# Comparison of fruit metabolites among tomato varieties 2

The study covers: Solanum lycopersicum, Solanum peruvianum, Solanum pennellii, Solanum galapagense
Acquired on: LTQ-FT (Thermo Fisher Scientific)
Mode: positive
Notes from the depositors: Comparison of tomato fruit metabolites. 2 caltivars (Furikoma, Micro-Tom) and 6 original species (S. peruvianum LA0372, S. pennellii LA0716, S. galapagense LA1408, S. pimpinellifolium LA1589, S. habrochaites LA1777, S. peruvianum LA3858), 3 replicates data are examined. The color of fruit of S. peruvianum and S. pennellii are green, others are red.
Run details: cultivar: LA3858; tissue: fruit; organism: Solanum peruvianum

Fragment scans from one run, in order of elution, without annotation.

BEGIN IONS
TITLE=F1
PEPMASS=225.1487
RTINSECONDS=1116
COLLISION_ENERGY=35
207.1005 100
END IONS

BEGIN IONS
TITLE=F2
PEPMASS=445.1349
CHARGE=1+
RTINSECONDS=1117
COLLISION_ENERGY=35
145.1850 7
177.0765 100
199.2259 3
243.1441 4
246.9881 4
268.8643 32
273.1145 3
310.7347 2
314.2031 2
326.1675 2
335.1266 14
353.0524 76
370.3271 2
409.2437 2
426.3204 7
427.0354 61
END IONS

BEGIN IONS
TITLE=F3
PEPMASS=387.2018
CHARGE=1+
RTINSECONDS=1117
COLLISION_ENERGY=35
123.1630 11
189.1453 4
207.1481 28
225.0516 60
267.2800 3
333.2111 12
351.1920 54
369.1742 100
END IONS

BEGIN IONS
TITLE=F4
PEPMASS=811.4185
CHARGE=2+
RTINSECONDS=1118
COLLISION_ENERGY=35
308.2910 4
456.4722 2
665.9609 7
666.5764 14
680.2399 56
680.9916 21
722.7691 13
723.5034 5
728.1613 8
736.7303 100
737.4320 44
788.4902 29
793.2632 6
794.0356 12
802.0777 6
995.5308 6
1065.4015 4
1066.4247 7
1067.5410 2
1164.5830 9
1165.5117 25
1166.4719 7
1221.5187 5
1222.5569 9
1223.5353 3
1359.6760 2
END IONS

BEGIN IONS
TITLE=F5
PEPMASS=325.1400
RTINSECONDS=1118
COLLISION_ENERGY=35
191.0918 14
268.1755 9
269.1854 5
307.1825 100
END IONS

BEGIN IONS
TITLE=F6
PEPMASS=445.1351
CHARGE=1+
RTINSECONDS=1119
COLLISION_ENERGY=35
145.0769 3
177.1778 92
211.1163 5
219.0943 3
243.1264 11
251.2691 7
254.7473 10
268.8456 49
273.7140 4
282.9201 3
287.1920 10
293.2455 3
309.2534 7
314.1817 10
331.8289 3
335.1429 7
345.2433 5
349.2248 4
353.1766 60
358.3411 10
361.1387 5
363.8558 7
385.1024 5
386.0067 5
399.3199 5
415.2165 3
426.9946 100
428.0970 4
END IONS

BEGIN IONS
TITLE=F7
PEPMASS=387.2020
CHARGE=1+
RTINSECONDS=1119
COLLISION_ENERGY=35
127.1158 2
147.1176 5
149.1475 5
161.2079 3
164.9081 3
203.2312 12
207.1357 46
209.2569 2
225.1144 65
253.0700 3
271.3382 4
298.1224 11
313.1425 3
322.7651 2
326.8344 3
333.2461 13
343.1345 2
351.0768 50
369.1498 100
378.0353 5
END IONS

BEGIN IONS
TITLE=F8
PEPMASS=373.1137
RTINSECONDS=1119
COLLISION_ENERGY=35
225.1408 19
242.1298 100
260.0101 2
298.8482 4
309.7878 3
318.9805 4
328.3983 3
329.2965 3
337.9105 2
355.3062 21
356.0837 9
END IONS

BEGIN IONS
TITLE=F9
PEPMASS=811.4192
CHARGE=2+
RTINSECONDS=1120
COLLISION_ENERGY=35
666.1907 11
666.8759 4
680.2568 40
680.9575 15
681.8575 3
722.8316 9
723.5406 2
728.1821 7
736.9625 100
737.8414 6
788.5121 20
793.0125 2
793.7198 7
794.4763 3
801.8776 3
994.4668 2
995.4428 4
1065.3744 4
1066.4122 7
1164.4807 6
1165.5096 16
1166.5729 5
1221.4724 3
1222.5825 6
END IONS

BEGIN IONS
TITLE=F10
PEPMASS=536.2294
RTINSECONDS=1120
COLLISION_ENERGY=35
179.0784 2
308.0872 56
517.4300 8
518.0347 100
END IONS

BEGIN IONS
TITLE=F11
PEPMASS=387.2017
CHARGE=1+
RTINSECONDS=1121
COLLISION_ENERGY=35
149.1388 3
159.1452 3
161.0351 5
199.1428 2
203.0638 13
207.0691 70
225.1415 65
231.0820 3
234.0010 3
241.2985 6
246.2195 4
270.1852 4
287.2278 3
298.1813 21
317.0089 7
333.3141 8
341.0656 4
343.1093 7
346.2409 3
351.1832 38
368.1177 8
369.1348 100
370.0610 6
377.8736 8
END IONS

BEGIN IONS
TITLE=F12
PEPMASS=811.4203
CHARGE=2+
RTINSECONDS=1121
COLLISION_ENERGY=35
308.0683 4
555.2332 2
666.1741 16
667.0123 5
680.2074 56
681.0242 17
722.9930 20
728.1974 10
736.7656 100
737.5294 36
780.4686 2
788.3573 19
789.0731 9
793.2655 5
793.9861 8
802.0262 7
994.6762 2
995.5732 3
1065.3629 4
1066.5266 8
1067.4786 2
1164.5798 10
1165.5281 22
1166.5049 6
1221.5936 4
1222.5510 7
1223.4922 3
1359.4703 3
END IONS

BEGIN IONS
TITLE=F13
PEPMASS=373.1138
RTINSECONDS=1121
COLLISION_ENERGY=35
130.1527 3
164.0683 5
177.0171 3
179.1924 3
212.9201 3
225.0657 22
232.2289 3
233.2175 3
242.1476 100
258.1570 6
260.2087 5
272.1925 5
274.3186 5
308.2795 17
313.2109 3
328.0657 5
329.0565 25
329.7089 3
332.2085 4
336.8526 5
337.9226 8
341.1697 4
350.3008 6
355.1356 20
356.1944 2
364.2085 10
364.9348 3
367.6808 7
END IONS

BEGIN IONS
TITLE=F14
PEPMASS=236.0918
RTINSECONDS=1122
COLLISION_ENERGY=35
86.1099 100
87.0967 51
166.1598 14
END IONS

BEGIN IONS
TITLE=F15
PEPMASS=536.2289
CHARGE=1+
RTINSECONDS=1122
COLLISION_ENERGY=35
179.0016 2
308.0351 53
518.0048 100
END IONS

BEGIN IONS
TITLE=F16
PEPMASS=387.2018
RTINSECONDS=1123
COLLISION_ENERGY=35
147.1941 8
184.1626 10
189.1335 11
195.0923 4
203.2516 26
207.1761 86
224.9417 70
233.0976 4
234.1133 5
241.0222 4
258.1075 5
266.9797 4
297.1315 9
298.2816 22
309.1929 5
314.0602 4
324.7996 5
326.1696 8
327.1722 6
333.2851 11
335.0042 6
341.3658 5
351.2797 29
353.7921 5
355.7475 7
369.1604 100
378.0009 24
378.8097 4
END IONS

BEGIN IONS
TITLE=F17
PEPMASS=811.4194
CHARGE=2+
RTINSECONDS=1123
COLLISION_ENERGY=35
665.6768 4
666.3793 9
667.1406 4
679.9928 18
680.6342 32
723.0569 11
727.8289 5
728.5305 3
736.9315 100
788.5267 17
793.3753 3
794.0826 6
802.2075 3
994.2639 3
995.3513 3
1065.4498 5
1066.3792 6
1067.5089 2
1164.4551 6
1165.5040 15
1166.5302 4
1221.6086 2
1222.5991 6
1223.5256 2
END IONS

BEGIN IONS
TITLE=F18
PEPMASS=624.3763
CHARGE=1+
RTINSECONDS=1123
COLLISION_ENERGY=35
606.3566 100
END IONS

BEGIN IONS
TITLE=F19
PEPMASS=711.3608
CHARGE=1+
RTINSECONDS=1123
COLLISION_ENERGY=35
222.1948 36
238.1748 6
293.1872 100
309.2565 6
310.2914 7
367.3616 3
472.3729 3
473.3196 8
490.2501 13
513.2914 9
529.4048 5
531.3526 84
547.4013 16
693.4044 19
694.3959 17
END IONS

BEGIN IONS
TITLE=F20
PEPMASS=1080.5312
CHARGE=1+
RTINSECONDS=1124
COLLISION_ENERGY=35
426.4018 7
444.3790 62
462.3634 10
606.3993 35
624.3273 8
738.3988 3
768.4918 9
786.3168 3
900.4984 8
918.3038 5
930.4739 31
948.3110 11
1062.4246 100
END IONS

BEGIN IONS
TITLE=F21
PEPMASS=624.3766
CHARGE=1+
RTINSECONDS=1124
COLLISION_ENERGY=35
606.3757 100
END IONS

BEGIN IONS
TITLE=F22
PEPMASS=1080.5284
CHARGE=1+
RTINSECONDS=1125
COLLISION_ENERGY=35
426.3666 5
444.3544 78
462.3880 9
606.4614 35
624.3917 7
768.4185 6
786.3202 2
900.5309 8
918.3915 4
930.4203 28
948.4296 7
1062.4371 100
END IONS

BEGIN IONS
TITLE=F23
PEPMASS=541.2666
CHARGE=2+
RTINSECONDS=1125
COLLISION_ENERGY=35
491.4153 13
497.8670 4
509.7431 10
525.8603 5
680.1527 4
736.5997 100
737.4310 6
END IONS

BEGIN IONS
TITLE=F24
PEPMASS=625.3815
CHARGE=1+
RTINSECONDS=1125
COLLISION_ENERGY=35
607.3436 100
END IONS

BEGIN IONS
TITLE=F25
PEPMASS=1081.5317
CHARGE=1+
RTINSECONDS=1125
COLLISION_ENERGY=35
426.2003 3
427.4438 4
444.3749 47
445.4134 45
462.2195 6
463.2627 5
606.3726 19
607.4486 25
624.3634 4
625.3186 5
739.3647 2
768.3620 3
769.4962 9
787.3701 3
901.4764 8
919.5350 4
930.7185 9
931.4089 28
947.9882 2
949.4690 10
1062.8882 24
1063.4939 100
END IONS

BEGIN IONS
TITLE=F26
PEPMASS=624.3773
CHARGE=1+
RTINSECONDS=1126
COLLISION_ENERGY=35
606.3925 100
END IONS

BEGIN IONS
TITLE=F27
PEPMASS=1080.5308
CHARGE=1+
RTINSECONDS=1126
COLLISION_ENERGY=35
426.2242 9
444.3116 77
462.4031 12
570.3315 2
606.3420 41
624.4442 8
738.5663 2
768.2782 6
900.4535 7
918.4965 4
930.4750 28
948.3104 10
1062.3960 100
END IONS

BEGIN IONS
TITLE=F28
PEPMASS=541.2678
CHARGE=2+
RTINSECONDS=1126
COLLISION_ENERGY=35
491.3426 13
497.9312 4
509.6821 7
525.6489 6
582.8576 2
680.0726 4
736.5090 100
END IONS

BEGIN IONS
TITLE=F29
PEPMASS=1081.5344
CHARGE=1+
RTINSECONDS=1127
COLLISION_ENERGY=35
426.3785 4
427.4413 4
444.3058 46
445.3393 45
462.3544 6
463.3615 6
606.3716 21
607.3339 29
624.3740 5
625.3822 5
738.6346 2
768.3691 3
769.3151 7
787.4424 4
900.5652 2
901.5015 10
919.4331 3
930.4910 6
931.5048 25
949.4346 9
1062.7705 20
1063.4510 100
END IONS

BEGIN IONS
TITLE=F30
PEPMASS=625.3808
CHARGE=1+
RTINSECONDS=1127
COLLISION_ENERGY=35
607.3713 100
END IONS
